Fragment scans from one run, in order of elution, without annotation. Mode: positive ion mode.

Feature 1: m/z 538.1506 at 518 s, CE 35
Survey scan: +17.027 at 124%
{520.3199, 1000}
{462.4516, 703}
{505.0579, 665}
{326.2872, 594}
{491.7682, 486}
{515.7996, 465}
{516.7259, 426}
{521.0818, 401}
{283.2130, 397}
{471.5657, 356}

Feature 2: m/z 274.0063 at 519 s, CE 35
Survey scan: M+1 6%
{256.0969, 1000}
{255.1136, 816}
{232.9883, 712}
{245.9482, 583}
{230.9492, 524}
{246.7567, 522}
{229.9853, 490}
{200.9162, 377}
{250.9364, 312}
{218.1532, 258}

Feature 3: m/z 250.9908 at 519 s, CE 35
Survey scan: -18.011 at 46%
{234.9219, 1000}
{232.9074, 549}
{222.8933, 130}
{207.0208, 97}
{208.9274, 93}
{204.8534, 76}
{174.1165, 75}
{243.0984, 74}
{209.9691, 72}
{180.1121, 36}

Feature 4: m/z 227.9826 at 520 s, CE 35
{186.9634, 1000}
{209.0627, 313}
{191.1700, 197}
{210.0067, 154}
{88.1061, 138}
{199.2420, 94}
{208.0968, 86}
{86.0192, 83}
{200.0440, 82}
{212.0551, 76}

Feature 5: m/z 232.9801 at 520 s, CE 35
{191.8616, 1000}
{209.8802, 148}
{217.9510, 121}
{177.0822, 31}
{194.8968, 25}

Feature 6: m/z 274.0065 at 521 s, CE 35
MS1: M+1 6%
{256.1196, 1000}
{232.8361, 747}
{245.9798, 515}
{255.1662, 440}
{230.9142, 354}
{149.1396, 301}
{191.0910, 301}
{261.8802, 259}
{247.9182, 232}
{230.1598, 224}

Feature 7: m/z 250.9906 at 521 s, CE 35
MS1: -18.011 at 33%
{234.9003, 1000}
{233.0206, 473}
{222.8076, 129}
{242.8937, 89}
{207.0782, 65}
{210.0710, 64}
{174.1700, 60}
{209.0105, 43}
{204.9930, 42}
{136.1675, 37}

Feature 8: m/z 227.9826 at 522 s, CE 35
{187.0096, 1000}
{209.2216, 105}
{165.0553, 91}
{182.0002, 84}
{130.1573, 64}
{200.1172, 60}
{108.9047, 56}
{205.0136, 46}
{183.0860, 40}
{166.1084, 33}

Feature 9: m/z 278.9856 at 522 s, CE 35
{237.8896, 1000}
{204.9219, 465}
{262.9568, 447}
{235.0325, 395}
{193.0145, 268}
{260.9246, 248}
{149.0862, 114}
{221.0108, 109}
{252.9902, 93}
{232.9507, 83}

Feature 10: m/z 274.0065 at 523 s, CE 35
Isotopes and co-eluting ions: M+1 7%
{256.1275, 1000}
{232.9991, 661}
{230.0973, 594}
{255.1333, 477}
{246.0926, 452}
{246.8534, 392}
{201.1156, 285}
{177.1828, 272}
{231.1327, 224}
{216.0913, 199}

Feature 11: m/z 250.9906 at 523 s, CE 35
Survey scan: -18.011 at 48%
{235.0067, 1000}
{232.9489, 589}
{210.0444, 93}
{223.0307, 87}
{209.2143, 76}
{243.2693, 71}
{174.1567, 62}
{207.1556, 56}
{236.0009, 49}
{136.1080, 47}

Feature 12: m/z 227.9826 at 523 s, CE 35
{186.9616, 1000}
{209.1303, 177}
{210.1108, 170}
{95.0105, 170}
{88.0710, 157}
{191.2395, 140}
{101.9989, 138}
{205.0158, 132}
{207.2573, 131}
{165.1854, 126}

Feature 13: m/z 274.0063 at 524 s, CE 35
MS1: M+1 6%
{232.9005, 1000}
{256.1685, 587}
{201.1750, 418}
{231.0663, 394}
{246.8702, 348}
{227.7707, 338}
{230.0728, 323}
{258.9987, 253}
{203.1294, 207}
{191.1598, 201}

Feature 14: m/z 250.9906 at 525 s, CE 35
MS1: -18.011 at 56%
{234.9010, 1000}
{232.9522, 543}
{222.9636, 102}
{242.9937, 84}
{209.9215, 81}
{174.1901, 64}
{136.1677, 63}
{209.0985, 50}
{207.1156, 46}
{180.1299, 41}

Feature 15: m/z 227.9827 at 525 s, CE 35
{186.9398, 1000}
{209.1510, 139}
{128.0833, 136}
{135.0993, 119}
{205.0215, 108}
{210.2020, 102}
{191.0784, 101}
{207.1933, 94}
{192.9885, 93}
{95.0883, 83}

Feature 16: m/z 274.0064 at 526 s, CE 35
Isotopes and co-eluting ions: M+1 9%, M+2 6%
{233.0423, 1000}
{255.9327, 775}
{245.9478, 613}
{229.9281, 395}
{209.9202, 328}
{232.1151, 281}
{246.8906, 265}
{255.2967, 262}
{233.8718, 236}
{145.1914, 200}

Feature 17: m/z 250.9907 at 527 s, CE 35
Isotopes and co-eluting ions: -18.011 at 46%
{234.9198, 1000}
{232.9694, 558}
{223.0592, 82}
{174.0067, 64}
{208.9399, 61}
{210.0663, 57}
{204.9671, 52}
{207.0382, 48}
{243.0405, 45}
{180.1967, 41}

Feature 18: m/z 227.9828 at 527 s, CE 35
{187.0191, 1000}
{209.2247, 199}
{210.0726, 154}
{211.1137, 116}
{191.2098, 113}
{200.0442, 85}
{184.0025, 82}
{206.8919, 66}
{199.1372, 62}
{204.8388, 55}

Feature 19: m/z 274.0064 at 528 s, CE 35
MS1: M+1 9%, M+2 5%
{255.2125, 1000}
{256.1659, 784}
{245.9465, 492}
{163.1713, 427}
{201.2439, 407}
{246.9984, 391}
{229.9203, 328}
{228.0864, 260}
{230.9577, 257}
{233.0491, 234}

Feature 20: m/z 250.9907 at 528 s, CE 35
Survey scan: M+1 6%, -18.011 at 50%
{235.0124, 1000}
{233.0525, 491}
{243.2268, 108}
{222.9643, 106}
{208.9640, 89}
{209.9964, 69}
{205.0742, 54}
{180.1665, 54}
{207.0464, 53}
{136.0752, 49}

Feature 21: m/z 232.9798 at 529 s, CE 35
{191.8774, 1000}
{209.8863, 152}
{217.9401, 126}
{177.0022, 27}
{194.9521, 23}

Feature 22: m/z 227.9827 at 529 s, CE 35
{187.0235, 1000}
{209.1386, 170}
{210.1164, 170}
{116.0849, 136}
{200.1367, 116}
{181.9679, 114}
{191.1584, 111}
{207.1869, 93}
{207.9601, 85}
{195.0258, 84}

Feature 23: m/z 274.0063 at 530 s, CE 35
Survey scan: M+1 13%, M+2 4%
{256.0953, 1000}
{245.9274, 871}
{232.9546, 778}
{246.8677, 482}
{230.1370, 353}
{230.9744, 249}
{231.9840, 247}
{163.0837, 234}
{228.0871, 214}
{149.1773, 205}

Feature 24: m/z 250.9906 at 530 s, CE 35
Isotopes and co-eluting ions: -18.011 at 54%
{234.9499, 1000}
{232.9611, 494}
{209.9778, 108}
{223.0199, 97}
{205.0574, 66}
{242.9819, 64}
{208.9505, 55}
{174.0135, 52}
{207.0015, 50}
{180.1407, 46}

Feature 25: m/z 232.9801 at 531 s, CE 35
{191.9136, 1000}
{209.7917, 153}
{218.0095, 126}
{176.9227, 31}
{194.8876, 26}

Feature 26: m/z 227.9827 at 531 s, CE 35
{187.0299, 1000}
{87.9774, 174}
{210.1420, 138}
{211.1381, 128}
{204.9536, 114}
{165.1036, 103}
{182.0533, 96}
{209.2119, 92}
{190.1837, 61}
{143.1811, 53}

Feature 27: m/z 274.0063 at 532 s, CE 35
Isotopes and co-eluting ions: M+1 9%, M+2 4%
{256.0544, 1000}
{233.0109, 780}
{231.0322, 425}
{247.0510, 334}
{230.0786, 326}
{246.2976, 253}
{218.1055, 219}
{262.8747, 216}
{258.8711, 205}
{228.0123, 203}

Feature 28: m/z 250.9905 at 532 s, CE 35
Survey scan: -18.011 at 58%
{234.9257, 1000}
{233.0130, 385}
{222.9441, 88}
{209.0332, 61}
{136.1174, 46}
{242.9583, 44}
{206.8773, 43}
{209.9763, 41}
{205.0379, 28}
{235.9641, 26}

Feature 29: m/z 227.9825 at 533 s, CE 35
{186.9545, 1000}
{209.9664, 403}
{209.1758, 154}
{199.9463, 139}
{156.0176, 127}
{128.1440, 84}
{207.1152, 83}
{211.9753, 82}
{184.0721, 81}
{121.1370, 78}

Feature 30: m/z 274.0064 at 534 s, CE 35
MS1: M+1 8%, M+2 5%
{256.0786, 1000}
{233.0156, 664}
{246.1627, 569}
{255.2964, 533}
{232.2242, 445}
{229.9358, 419}
{251.0723, 337}
{247.0251, 327}
{230.9361, 296}
{217.9366, 245}

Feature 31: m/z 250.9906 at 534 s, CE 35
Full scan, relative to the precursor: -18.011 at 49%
{234.9221, 1000}
{232.9705, 488}
{243.0534, 101}
{209.1473, 99}
{209.9945, 99}
{222.9958, 87}
{207.1633, 69}
{174.1543, 58}
{136.1519, 45}
{235.9734, 35}

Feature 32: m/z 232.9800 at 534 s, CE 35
{191.9135, 1000}
{209.8934, 144}
{218.0178, 127}
{194.9499, 28}
{176.9617, 28}

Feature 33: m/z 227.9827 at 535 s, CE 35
{186.9692, 1000}
{205.0548, 267}
{209.1964, 260}
{210.0798, 148}
{121.0991, 102}
{200.1699, 91}
{109.0749, 90}
{133.0514, 72}
{191.1987, 71}
{181.9377, 71}

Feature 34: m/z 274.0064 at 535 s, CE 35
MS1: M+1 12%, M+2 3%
{232.8311, 1000}
{246.0041, 478}
{232.1750, 329}
{246.9716, 277}
{217.1535, 275}
{229.8492, 249}
{230.9207, 240}
{163.1696, 221}
{177.1693, 220}
{200.0441, 190}

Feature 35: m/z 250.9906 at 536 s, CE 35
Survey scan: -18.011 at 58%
{234.9439, 1000}
{233.0636, 435}
{210.1027, 76}
{223.0039, 73}
{209.0959, 69}
{243.2279, 47}
{205.1112, 41}
{206.9703, 36}
{173.9884, 35}
{227.7471, 35}

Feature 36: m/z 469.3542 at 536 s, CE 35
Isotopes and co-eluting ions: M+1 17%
{452.8455, 1000}
{424.0020, 878}
{453.9834, 552}
{454.8920, 491}
{423.0239, 412}
{450.4866, 319}
{425.8914, 314}
{451.5094, 245}
{441.1219, 194}
{442.1030, 176}

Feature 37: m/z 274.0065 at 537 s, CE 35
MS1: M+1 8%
{255.3120, 1000}
{256.1495, 889}
{232.8984, 738}
{229.7542, 712}
{246.2328, 621}
{230.9034, 494}
{246.9283, 430}
{217.2619, 408}
{227.9975, 372}
{248.1246, 360}

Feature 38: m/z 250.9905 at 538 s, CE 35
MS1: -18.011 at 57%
{234.9564, 1000}
{233.0723, 502}
{209.0047, 86}
{223.0501, 84}
{209.9988, 64}
{174.0892, 61}
{205.0727, 55}
{207.0863, 50}
{243.2681, 48}
{180.0735, 42}

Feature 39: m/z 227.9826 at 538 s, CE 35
{187.0164, 1000}
{210.1674, 130}
{205.0245, 119}
{211.0970, 118}
{183.9953, 102}
{199.2214, 83}
{172.0113, 67}
{212.1715, 67}
{74.0694, 66}
{113.0365, 60}

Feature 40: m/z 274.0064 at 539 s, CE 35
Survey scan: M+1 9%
{256.1393, 1000}
{232.9879, 968}
{246.8021, 938}
{203.1119, 766}
{217.2614, 660}
{189.1731, 658}
{201.0995, 612}
{245.9793, 602}
{230.9324, 558}
{230.0226, 505}

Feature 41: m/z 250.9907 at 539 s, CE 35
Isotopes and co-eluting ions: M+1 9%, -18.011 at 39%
{234.9156, 1000}
{233.0167, 410}
{210.0000, 86}
{222.9368, 86}
{209.0802, 70}
{174.1822, 46}
{205.0205, 42}
{243.0220, 39}
{206.9948, 35}
{166.2180, 30}

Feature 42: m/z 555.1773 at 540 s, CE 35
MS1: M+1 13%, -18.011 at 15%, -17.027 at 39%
{371.9901, 1000}
{519.6872, 343}
{370.9754, 322}
{355.1622, 237}
{542.5793, 207}
{356.1379, 201}
{508.5829, 177}
{457.9429, 172}
{538.1708, 129}
{537.0270, 121}

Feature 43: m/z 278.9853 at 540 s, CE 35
{237.7356, 1000}
{262.9856, 454}
{234.9983, 400}
{260.8576, 253}
{193.0883, 206}
{204.8365, 146}
{221.1667, 123}
{252.8676, 119}
{250.8557, 98}
{236.2133, 81}

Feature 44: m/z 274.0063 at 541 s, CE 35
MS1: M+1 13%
{255.0635, 1000}
{256.1065, 907}
{231.9897, 686}
{230.8922, 680}
{246.0082, 555}
{217.0356, 527}
{232.9559, 468}
{229.8448, 431}
{203.1704, 415}
{163.2089, 415}

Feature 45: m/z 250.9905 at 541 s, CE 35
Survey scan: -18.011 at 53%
{234.9429, 1000}
{233.0463, 350}
{209.9179, 107}
{222.9734, 77}
{174.0358, 45}
{209.0182, 42}
{241.0024, 35}
{136.0233, 34}
{207.0940, 32}
{236.0273, 27}

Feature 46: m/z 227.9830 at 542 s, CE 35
{186.9759, 1000}
{200.0061, 217}
{210.1551, 213}
{204.9563, 185}
{209.1835, 178}
{165.1945, 161}
{191.1465, 151}
{121.0286, 142}
{182.1244, 121}
{88.1082, 95}

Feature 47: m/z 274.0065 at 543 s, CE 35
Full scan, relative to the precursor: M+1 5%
{256.2168, 1000}
{233.0389, 745}
{229.7982, 663}
{217.1641, 592}
{265.0486, 565}
{230.8418, 541}
{246.8862, 514}
{245.9323, 499}
{228.0278, 439}
{232.1862, 298}

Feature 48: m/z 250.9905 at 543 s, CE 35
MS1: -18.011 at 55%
{235.0051, 1000}
{233.0388, 418}
{223.0242, 104}
{209.9269, 90}
{243.2711, 68}
{205.0971, 58}
{209.1678, 57}
{174.1212, 41}
{207.1831, 40}
{236.0380, 30}

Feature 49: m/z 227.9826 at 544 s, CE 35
{186.9547, 1000}
{210.1703, 207}
{204.9610, 156}
{209.1651, 136}
{212.0953, 114}
{210.9780, 100}
{149.1481, 97}
{219.9874, 74}
{182.0004, 71}
{191.2340, 64}

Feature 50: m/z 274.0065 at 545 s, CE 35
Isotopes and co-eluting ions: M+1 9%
{232.9812, 1000}
{256.1894, 858}
{230.0848, 753}
{202.0576, 436}
{259.0532, 365}
{231.0119, 352}
{246.9763, 286}
{229.2730, 266}
{245.9875, 166}
{210.0371, 165}

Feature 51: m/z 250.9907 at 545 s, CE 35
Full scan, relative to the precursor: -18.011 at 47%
{234.9852, 1000}
{233.0731, 489}
{209.8967, 113}
{243.2022, 85}
{207.1066, 77}
{208.9609, 67}
{223.0632, 65}
{136.0281, 54}
{180.1119, 51}
{174.1203, 41}

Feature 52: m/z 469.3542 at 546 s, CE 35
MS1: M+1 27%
{452.9685, 1000}
{424.0924, 944}
{422.9217, 918}
{455.0259, 778}
{454.1323, 777}
{451.1378, 461}
{413.1264, 320}
{428.0437, 291}
{351.8567, 278}
{441.0202, 241}

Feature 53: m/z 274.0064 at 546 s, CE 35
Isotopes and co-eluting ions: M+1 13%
{255.2206, 1000}
{256.2325, 943}
{233.0206, 570}
{231.0365, 541}
{217.2389, 475}
{201.0463, 431}
{230.0814, 312}
{232.2416, 240}
{203.1578, 235}
{272.0480, 219}

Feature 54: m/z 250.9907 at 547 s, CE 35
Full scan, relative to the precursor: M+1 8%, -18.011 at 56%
{235.0163, 1000}
{232.9997, 370}
{210.0532, 97}
{209.1454, 92}
{243.1802, 84}
{222.9009, 84}
{207.0575, 53}
{204.9830, 47}
{174.0910, 36}
{136.1196, 35}

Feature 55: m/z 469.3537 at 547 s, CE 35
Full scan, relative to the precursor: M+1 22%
{453.0121, 1000}
{424.1070, 707}
{422.7271, 654}
{428.1259, 651}
{453.9843, 490}
{423.3881, 330}
{454.8838, 294}
{413.3687, 254}
{442.1334, 211}
{396.0768, 205}

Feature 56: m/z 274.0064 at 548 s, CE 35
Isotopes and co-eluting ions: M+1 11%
{232.9748, 1000}
{255.1316, 634}
{256.1374, 623}
{250.7800, 397}
{202.0357, 382}
{203.1920, 373}
{229.8320, 369}
{227.9817, 356}
{149.0692, 317}
{246.2279, 301}

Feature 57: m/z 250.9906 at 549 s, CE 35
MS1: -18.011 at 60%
{234.9407, 1000}
{232.9617, 411}
{210.0165, 128}
{222.9367, 94}
{208.9771, 59}
{243.1215, 54}
{174.0856, 54}
{207.1105, 45}
{205.1055, 37}
{235.9671, 32}

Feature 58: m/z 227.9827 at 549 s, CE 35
{186.9193, 1000}
{210.0936, 274}
{205.0473, 208}
{184.1935, 123}
{88.0742, 104}
{166.1843, 99}
{116.0658, 93}
{149.1920, 92}
{165.0637, 66}
{133.1253, 62}

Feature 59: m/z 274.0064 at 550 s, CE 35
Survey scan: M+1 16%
{232.9630, 1000}
{246.0157, 689}
{230.9537, 632}
{230.1221, 585}
{258.7752, 365}
{231.9208, 355}
{228.2169, 242}
{246.8635, 226}
{211.9396, 192}
{210.0241, 182}

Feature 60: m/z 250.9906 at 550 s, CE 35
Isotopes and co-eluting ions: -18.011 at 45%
{234.9645, 1000}
{233.0229, 455}
{209.9896, 127}
{223.0383, 99}
{209.1034, 82}
{207.0428, 50}
{180.1304, 42}
{174.1611, 35}
{205.0277, 32}
{166.1243, 32}

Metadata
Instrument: LTQ-FT (Thermo Fisher Scientific)
This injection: blank or medium control
Title: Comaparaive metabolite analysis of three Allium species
